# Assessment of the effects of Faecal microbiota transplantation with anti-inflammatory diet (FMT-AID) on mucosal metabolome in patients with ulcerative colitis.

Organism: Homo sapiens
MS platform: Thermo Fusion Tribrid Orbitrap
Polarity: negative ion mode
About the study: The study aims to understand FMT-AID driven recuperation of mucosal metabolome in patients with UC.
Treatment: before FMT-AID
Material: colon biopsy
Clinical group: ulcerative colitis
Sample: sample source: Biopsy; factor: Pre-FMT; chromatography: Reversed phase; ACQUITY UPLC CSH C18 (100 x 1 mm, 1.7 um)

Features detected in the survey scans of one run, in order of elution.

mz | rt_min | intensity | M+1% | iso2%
745.550 | 11.41 | 1.4e4 | - | -
886.554 | 11.41 | 1.4e4 | - | -
760.515 | 11.41 | 1.1e4 | - | -
447.251 | 11.41 | 1.1e4 | - | -
376.234 | 11.41 | 9.8e3 | - | -
812.546 | 11.41 | 8.9e3 | - | -
431.190 | 11.44 | 7.5e4 | 30 | -
524.336 | 11.44 | 6.7e4 | - | -
299.149 | 11.44 | 5.1e4 | - | -
384.255 | 11.44 | 4.3e4 | 24 | -
437.268 | 11.44 | 3.0e4 | - | -
249.153 | 11.44 | 2.7e4 | - | -
461.222 | 11.44 | 2.7e4 | - | -
434.304 | 11.44 | 2.5e4 | - | -
786.530 | 11.44 | 2.4e4 | - | -
401.246 | 11.44 | 2.4e4 | - | -
452.287 | 11.44 | 2.2e4 | - | -
479.195 | 11.44 | 1.9e4 | - | -
182.046 | 11.44 | 1.7e4 | - | -
531.273 | 11.44 | 1.7e4 | - | -
381.247 | 11.44 | 1.5e4 | - | -
103.003 | 11.44 | 1.4e4 | - | -
549.220 | 11.44 | 1.4e4 | - | -
557.289 | 11.44 | 1.3e4 | - | -
351.290 | 11.44 | 1.3e4 | - | -
557.458 | 11.44 | 1.1e4 | - | -
295.175 | 11.44 | 8.9e3 | - | -
266.148 | 11.44 | 8.9e3 | - | -
486.299 | 11.47 | 4.4e4 | - | -
554.347 | 11.47 | 4.1e4 | - | -
436.301 | 11.47 | 3.1e4 | - | -
327.291 | 11.47 | 1.9e4 | - | -
536.209 | 11.47 | 1.7e4 | - | -
339.188 | 11.47 | 1.4e4 | - | -
339.131 | 11.47 | 1.2e4 | - | -
81.296 | 11.47 | 8.8e3 | - | -
401.143 | 11.50 | 4.6e4 | - | -
431.176 | 11.50 | 4.0e4 | - | -
468.310 | 11.50 | 3.5e4 | - | -
369.205 | 11.50 | 3.4e4 | - | -
449.149 | 11.50 | 2.2e4 | - | -
321.244 | 11.50 | 2.0e4 | - | -
327.127 | 11.50 | 1.9e4 | - | -
566.241 | 11.50 | 1.5e4 | - | -
447.297 | 11.50 | 1.4e4 | - | -
409.273 | 11.53 | 7.0e4 | - | -
325.173 | 11.53 | 3.4e4 | - | -
400.343 | 11.53 | 2.1e4 | - | -
311.159 | 11.53 | 2.1e4 | - | -
390.315 | 11.53 | 1.7e4 | - | -
403.262 | 11.53 | 1.0e4 | - | -
72.993 | 11.53 | 9.6e3 | - | -
300.152 | 11.53 | 8.8e3 | - | -
88.040 | 11.53 | 8.2e3 | - | -
439.283 | 11.56 | 6.0e4 | - | -
327.191 | 11.59 | 7.9e4 | - | -
526.352 | 11.59 | 6.8e4 | 31 | -
353.216 | 11.59 | 4.3e4 | - | -
277.217 | 11.59 | 3.3e4 | - | -
90.994 | 11.59 | 3.1e4 | - | -
377.143 | 11.59 | 2.5e4 | - | -
325.122 | 11.59 | 2.1e4 | - | -
359.296 | 11.59 | 2.0e4 | - | -
441.280 | 11.59 | 1.9e4 | - | -
311.109 | 11.59 | 1.6e4 | - | -
409.206 | 11.59 | 1.3e4 | - | -
112.999 | 11.59 | 9.9e3 | - | -
453.232 | 11.62 | 7.0e4 | 28 | -
803.565 | 11.62 | 6.4e4 | 24 | -
511.311 | 11.62 | 3.9e4 | - | -
570.466 | 11.62 | 3.2e4 | - | -
325.197 | 11.62 | 2.9e4 | - | -
327.164 | 11.62 | 2.8e4 | - | -
311.182 | 11.62 | 2.1e4 | - | -
694.636 | 11.62 | 1.9e4 | 43 | -
598.505 | 11.62 | 1.7e4 | - | -
283.138 | 11.62 | 1.6e4 | - | -
415.226 | 11.62 | 1.6e4 | - | -
828.568 | 11.62 | 1.4e4 | - | -
621.306 | 11.62 | 1.4e4 | - | -
870.549 | 11.62 | 1.4e4 | - | -
474.192 | 11.62 | 1.2e4 | - | -
506.326 | 11.62 | 1.1e4 | - | -
572.462 | 11.62 | 1.1e4 | - | -
600.522 | 11.62 | 1.0e4 | - | -
433.236 | 11.62 | 1.0e4 | - | -
437.237 | 11.62 | 9.9e3 | - | -
572.294 | 11.62 | 9.6e3 | - | -
417.241 | 11.65 | 4.1e4 | - | -
323.169 | 11.65 | 3.9e4 | - | -
568.495 | 11.65 | 3.2e4 | - | -
597.305 | 11.65 | 3.1e4 | - | -
521.331 | 11.65 | 2.4e4 | - | -
516.346 | 11.65 | 2.1e4 | - | -
342.199 | 11.65 | 2.1e4 | - | -
455.248 | 11.65 | 2.1e4 | - | -
597.485 | 11.65 | 1.6e4 | - | -
556.495 | 11.65 | 1.6e4 | - | -
392.208 | 11.65 | 1.6e4 | - | -
744.564 | 11.65 | 1.4e4 | - | -
541.321 | 11.65 | 1.4e4 | - | -
295.137 | 11.65 | 1.3e4 | - | -
657.332 | 11.65 | 1.2e4 | - | -
355.159 | 11.65 | 9.1e3 | - | -
313.176 | 11.68 | 5.0e4 | - | -
173.539 | 11.68 | 4.1e4 | - | -
337.184 | 11.68 | 4.1e4 | - | -
325.174 | 11.68 | 3.1e4 | - | -
309.153 | 11.68 | 2.8e4 | - | -
666.441 | 11.68 | 2.5e4 | 55 | -
421.309 | 11.68 | 2.5e4 | - | -
408.216 | 11.68 | 2.0e4 | - | -
539.342 | 11.68 | 1.3e4 | - | -
367.159 | 11.68 | 1.2e4 | - | -
558.466 | 11.68 | 1.2e4 | - | -
530.325 | 11.68 | 1.2e4 | - | -
112.988 | 11.68 | 1.1e4 | - | -
408.191 | 11.68 | 1.0e4 | - | -
507.316 | 11.68 | 9.3e3 | - | -
211.061 | 11.68 | 8.2e3 | - | -
568.362 | 11.71 | 5.6e4 | 37 | -
341.179 | 11.71 | 4.4e4 | 23 | -
429.286 | 11.71 | 3.0e4 | - | -
339.164 | 11.71 | 2.5e4 | - | -
370.296 | 11.71 | 2.3e4 | - | -
443.248 | 11.71 | 2.1e4 | - | -
353.179 | 11.71 | 2.1e4 | - | -
381.232 | 11.71 | 1.6e4 | - | -
104.929 | 11.71 | 1.4e4 | - | -
562.225 | 11.71 | 1.4e4 | - | -
84.990 | 11.71 | 1.3e4 | - | -
289.148 | 11.71 | 1.2e4 | - | -
479.248 | 11.71 | 9.6e3 | - | -
248.078 | 11.71 | 8.1e3 | - | -
530.287 | 11.74 | 7.5e4 | 27 | -
508.341 | 11.74 | 3.2e4 | 32 | -
265.157 | 11.74 | 1.8e4 | - | -
598.275 | 11.74 | 1.3e4 | - | -
469.158 | 11.74 | 1.2e4 | - | -
353.143 | 11.77 | 4.4e4 | - | -
592.257 | 11.77 | 2.5e4 | - | -
365.140 | 11.77 | 2.5e4 | - | -
595.289 | 11.77 | 2.3e4 | - | -
441.127 | 11.77 | 2.0e4 | - | -
100.926 | 11.77 | 1.8e4 | - | -
369.174 | 11.77 | 1.5e4 | - | -
174.960 | 11.77 | 1.1e4 | - | -
145.087 | 11.77 | 1.0e4 | - | -
138.020 | 11.77 | 9.0e3 | - | -
150.934 | 11.77 | 8.4e3 | - | -
158.978 | 11.80 | 6.9e4 | 14 | 41
514.285 | 11.80 | 4.7e4 | 31 | -
102.933 | 11.80 | 3.7e4 | - | -
130.929 | 11.80 | 2.9e4 | - | -
455.142 | 11.80 | 2.6e4 | - | -
412.192 | 11.80 | 2.5e4 | - | -
548.297 | 11.80 | 1.9e4 | - | -
401.148 | 11.80 | 1.9e4 | - | -
512.269 | 11.80 | 1.6e4 | - | -
174.931 | 11.80 | 1.3e4 | - | -
412.967 | 11.80 | 1.1e4 | - | -
520.268 | 11.80 | 1.0e4 | - | -
393.172 | 11.83 | 9.6e4 | 22 | -
552.367 | 11.83 | 5.6e4 | 31 | -
367.244 | 11.83 | 5.4e4 | 22 | -
407.188 | 11.83 | 4.2e4 | - | -
620.293 | 11.83 | 3.0e4 | - | -
91.005 | 11.83 | 2.9e4 | - | -
510.253 | 11.83 | 2.7e4 | - | -
273.080 | 11.83 | 2.4e4 | - | -
336.160 | 11.83 | 2.2e4 | - | -
130.941 | 11.83 | 1.7e4 | - | -
719.274 | 11.83 | 1.6e4 | - | -
253.217 | 11.83 | 1.3e4 | - | -
498.289 | 11.83 | 1.2e4 | - | -
102.932 | 11.86 | 8.2e4 | - | -
379.156 | 11.86 | 7.1e4 | 21 | -
117.919 | 11.86 | 6.9e4 | - | -
302.634 | 11.86 | 5.3e4 | - | -
148.919 | 11.86 | 4.5e4 | - | -
130.947 | 11.86 | 2.1e4 | - | -
148.939 | 11.86 | 2.0e4 | - | -
312.973 | 11.86 | 2.0e4 | - | -
259.028 | 11.86 | 2.0e4 | - | -
434.872 | 11.86 | 2.0e4 | - | -
174.961 | 11.86 | 1.6e4 | - | -
174.981 | 11.86 | 1.5e4 | - | -
213.023 | 11.86 | 1.3e4 | - | -
461.159 | 11.86 | 1.2e4 | - | -
213.964 | 11.86 | 9.4e3 | - | -
440.889 | 11.89 | 8.9e4 | - | -
194.924 | 11.89 | 8.0e4 | - | -
260.916 | 11.89 | 6.5e4 | - | -
133.923 | 11.89 | 6.3e4 | - | -
328.904 | 11.89 | 4.8e4 | - | -
390.874 | 11.89 | 4.3e4 | - | -
226.966 | 11.89 | 3.1e4 | - | -
229.054 | 11.89 | 2.8e4 | - | -
324.882 | 11.89 | 2.4e4 | - | -
288.937 | 11.89 | 2.2e4 | - | -
100.926 | 11.89 | 2.2e4 | - | -
333.136 | 11.89 | 2.1e4 | - | -
502.860 | 11.89 | 2.1e4 | - | -
414.890 | 11.89 | 2.0e4 | - | -
254.623 | 11.89 | 2.0e4 | - | -
246.937 | 11.89 | 1.6e4 | - | -
156.996 | 11.89 | 1.6e4 | - | -
308.907 | 11.89 | 1.3e4 | - | -
243.033 | 11.89 | 1.2e4 | - | -
393.241 | 11.89 | 1.1e4 | - | -
208.922 | 11.89 | 8.8e3 | - | -
388.874 | 11.89 | 8.5e3 | - | -
322.887 | 11.92 | 6.6e4 | - | -
571.289 | 11.92 | 3.6e4 | - | -
450.299 | 11.92 | 2.8e4 | - | -
458.862 | 11.92 | 2.8e4 | - | -
307.028 | 11.92 | 2.8e4 | - | -
262.912 | 11.92 | 2.7e4 | - | -
207.012 | 11.92 | 2.6e4 | - | -
419.240 | 11.92 | 2.6e4 | - | -
100.922 | 11.92 | 1.6e4 | - | -
500.278 | 11.92 | 1.2e4 | - | -
197.009 | 11.92 | 1.2e4 | - | -
398.887 | 11.92 | 1.1e4 | - | -
528.264 | 11.92 | 9.5e3 | - | -
447.144 | 11.92 | 8.7e3 | - | -
109.029 | 11.92 | 7.8e3 | - | -
355.167 | 11.95 | 1.9e4 | 42 | -
392.870 | 11.95 | 1.8e4 | - | -
115.907 | 11.95 | 1.6e4 | - | -
606.275 | 11.95 | 1.5e4 | - | -
244.948 | 11.95 | 1.2e4 | - | -
112.051 | 11.95 | 1.2e4 | - | -
196.011 | 11.95 | 1.1e4 | - | -
638.835 | 11.95 | 1.1e4 | - | -
456.862 | 11.95 | 9.6e3 | - | -
420.907 | 11.95 | 9.5e3 | - | -
257.049 | 11.95 | 9.3e3 | - | -
154.933 | 11.97 | 8.9e4 | - | -
178.865 | 11.97 | 7.3e4 | - | -
136.872 | 11.97 | 7.0e4 | - | -
266.910 | 11.97 | 6.5e4 | - | -
200.920 | 11.97 | 6.2e4 | - | -
134.875 | 11.97 | 5.4e4 | - | -
190.891 | 11.97 | 4.4e4 | - | -
328.881 | 11.97 | 3.9e4 | - | -
202.918 | 11.97 | 3.8e4 | - | -
144.904 | 11.97 | 3.3e4 | - | -
334.898 | 11.97 | 3.2e4 | - | -
138.869 | 11.97 | 2.8e4 | - | -
146.901 | 11.97 | 2.7e4 | - | -
270.906 | 11.97 | 2.7e4 | - | -
256.881 | 11.97 | 2.5e4 | - | -
402.885 | 11.97 | 2.5e4 | - | -
330.878 | 11.97 | 2.0e4 | - | -
184.858 | 11.97 | 1.8e4 | - | -
112.940 | 11.97 | 1.8e4 | - | -
115.923 | 11.97 | 1.7e4 | - | -
303.135 | 11.97 | 1.6e4 | - | -
332.877 | 11.97 | 1.5e4 | - | -
318.852 | 11.97 | 1.4e4 | - | -
159.947 | 11.97 | 1.3e4 | - | -
114.939 | 11.97 | 1.3e4 | - | -
148.900 | 11.97 | 1.3e4 | - | -
338.893 | 11.97 | 1.2e4 | - | -
320.849 | 11.97 | 1.1e4 | - | -
482.877 | 11.97 | 1.1e4 | - | -
460.857 | 11.97 | 9.5e3 | - | -
180.862 | 12.00 | 9.9e4 | - | -
168.836 | 12.00 | 7.7e4 | - | -
172.830 | 12.00 | 5.5e4 | - | -
156.930 | 12.00 | 4.9e4 | - | -
188.894 | 12.00 | 4.8e4 | - | -
91.013 | 12.00 | 3.6e4 | - | -
158.928 | 12.00 | 3.4e4 | - | -
268.907 | 12.00 | 3.3e4 | - | -
182.859 | 12.00 | 3.3e4 | - | -
110.943 | 12.00 | 3.2e4 | - | -
174.829 | 12.00 | 2.6e4 | - | -
182.861 | 12.00 | 2.5e4 | - | -
258.878 | 12.00 | 2.3e4 | - | -
138.871 | 12.00 | 2.2e4 | - | -
130.960 | 12.00 | 2.1e4 | - | -
100.945 | 12.00 | 2.0e4 | - | -
115.934 | 12.00 | 2.0e4 | - | -
192.890 | 12.00 | 1.8e4 | - | -
130.941 | 12.00 | 1.8e4 | - | -
396.868 | 12.00 | 1.7e4 | - | -
336.895 | 12.00 | 1.7e4 | - | -
526.849 | 12.00 | 1.6e4 | - | -
115.923 | 12.00 | 1.5e4 | - | -
140.868 | 12.00 | 1.5e4 | - | -
182.900 | 12.00 | 1.5e4 | - | -
196.922 | 12.00 | 1.3e4 | - | -
174.827 | 12.00 | 1.3e4 | - | -
68.996 | 12.00 | 1.3e4 | - | -
326.866 | 12.00 | 1.2e4 | - | -
474.192 | 12.00 | 1.2e4 | - | -
404.882 | 12.00 | 1.1e4 | - | -
324.869 | 12.00 | 1.1e4 | - | -
218.972 | 12.00 | 9.4e3 | - | -
134.922 | 12.03 | 1.4e4 | - | -
174.952 | 12.03 | 1.2e4 | - | -
83.931 | 12.03 | 1.0e4 | - | -
319.890 | 12.03 | 9.6e3 | - | -
172.958 | 12.03 | 9.4e3 | - | -
176.826 | 12.03 | 7.9e3 | - | -
446.906 | 12.06 | 6.5e4 | - | -
154.974 | 12.06 | 5.5e4 | - | -
260.902 | 12.06 | 3.7e4 | - | -
166.994 | 12.06 | 2.9e4 | - | -
396.891 | 12.06 | 2.4e4 | - | -
330.899 | 12.06 | 2.1e4 | - | -
302.899 | 12.06 | 1.6e4 | - | -
464.879 | 12.06 | 9.9e3 | - | -
388.969 | 12.06 | 9.9e3 | - | -
224.062 | 12.06 | 8.8e3 | - | -
124.894 | 12.06 | 8.4e3 | - | -
282.936 | 12.06 | 6.8e3 | - | -
244.972 | 12.09 | 5.0e4 | - | -
198.932 | 12.09 | 4.8e4 | - | -
246.075 | 12.09 | 4.2e4 | - | -
231.052 | 12.09 | 4.1e4 | - | -
576.864 | 12.09 | 2.7e4 | - | -
172.832 | 12.09 | 2.2e4 | - | -
582.881 | 12.09 | 1.7e4 | - | -
136.894 | 12.09 | 1.6e4 | - | -
315.127 | 12.09 | 1.5e4 | - | -
570.847 | 12.09 | 1.5e4 | - | -
644.852 | 12.09 | 1.5e4 | - | -
238.078 | 12.09 | 1.4e4 | - | -
266.919 | 12.09 | 1.2e4 | - | -
266.053 | 12.09 | 1.0e4 | - | -
233.067 | 12.09 | 9.3e3 | - | -
246.062 | 12.09 | 8.1e3 | - | -
162.934 | 12.09 | 7.6e3 | - | -
421.254 | 12.09 | 7.6e3 | - | -
508.877 | 12.12 | 4.6e4 | - | -
266.036 | 12.12 | 4.3e4 | 25 | -
145.923 | 12.12 | 3.7e4 | - | -
328.890 | 12.12 | 2.2e4 | - | -
233.057 | 12.12 | 1.9e4 | - | -
287.612 | 12.12 | 1.8e4 | - | -
436.877 | 12.12 | 1.8e4 | - | -
452.923 | 12.12 | 1.7e4 | - | -
374.907 | 12.12 | 1.4e4 | - | -
251.031 | 12.12 | 1.4e4 | - | -
323.125 | 12.12 | 1.3e4 | - | -
327.921 | 12.12 | 1.3e4 | - | -
216.977 | 12.12 | 1.2e4 | - | -
257.919 | 12.12 | 1.2e4 | - | -
126.979 | 12.12 | 1.1e4 | - | -
379.922 | 12.12 | 1.1e4 | - | -
169.014 | 12.12 | 8.4e3 | - | -
256.992 | 12.12 | 8.3e3 | - | -
250.888 | 12.12 | 8.0e3 | - | -
202.997 | 12.15 | 7.0e4 | - | -
270.971 | 12.15 | 4.1e4 | - | -
242.976 | 12.15 | 3.5e4 | - | -
204.957 | 12.15 | 2.3e4 | - | -
294.954 | 12.15 | 2.1e4 | - | -
142.929 | 12.15 | 1.5e4 | - | -
116.942 | 12.15 | 1.2e4 | - | -
370.887 | 12.15 | 1.2e4 | - | -
112.972 | 12.15 | 1.2e4 | - | -
362.873 | 12.15 | 1.1e4 | - | -
334.969 | 12.15 | 1.1e4 | - | -
236.026 | 12.15 | 1.1e4 | - | -
396.877 | 12.15 | 1.0e4 | - | -
262.070 | 12.15 | 1.0e4 | - | -
442.894 | 12.15 | 1.0e4 | - | -
122.975 | 12.15 | 9.5e3 | - | -
240.075 | 12.15 | 9.4e3 | - | -
520.911 | 12.15 | 8.3e3 | - | -
152.978 | 12.18 | 7.6e4 | - | -
192.993 | 12.18 | 6.0e4 | - | -
300.902 | 12.18 | 4.2e4 | - | -
368.890 | 12.18 | 3.3e4 | - | -
185.038 | 12.18 | 3.0e4 | - | -
306.919 | 12.18 | 2.9e4 | - | -
254.054 | 12.18 | 2.3e4 | - | -
294.885 | 12.18 | 1.7e4 | - | -
430.860 | 12.18 | 1.1e4 | - | -
115.924 | 12.18 | 1.1e4 | - | -
504.865 | 12.18 | 1.1e4 | - | -
334.907 | 12.18 | 1.0e4 | - | -
248.073 | 12.18 | 1.0e4 | - | -
252.039 | 12.18 | 9.5e3 | - | -
395.909 | 12.18 | 9.4e3 | - | -
181.977 | 12.18 | 9.2e3 | - | -
572.852 | 12.18 | 7.4e3 | - | -
267.044 | 12.21 | 6.4e4 | 34 | -
306.938 | 12.21 | 2.4e4 | - | -
320.953 | 12.21 | 1.9e4 | - | -
280.938 | 12.21 | 1.9e4 | - | -
266.018 | 12.21 | 1.8e4 | - | -
112.999 | 12.21 | 1.5e4 | - | -
297.036 | 12.21 | 1.5e4 | - | -
100.922 | 12.21 | 1.3e4 | - | -
202.961 | 12.21 | 1.2e4 | - | -
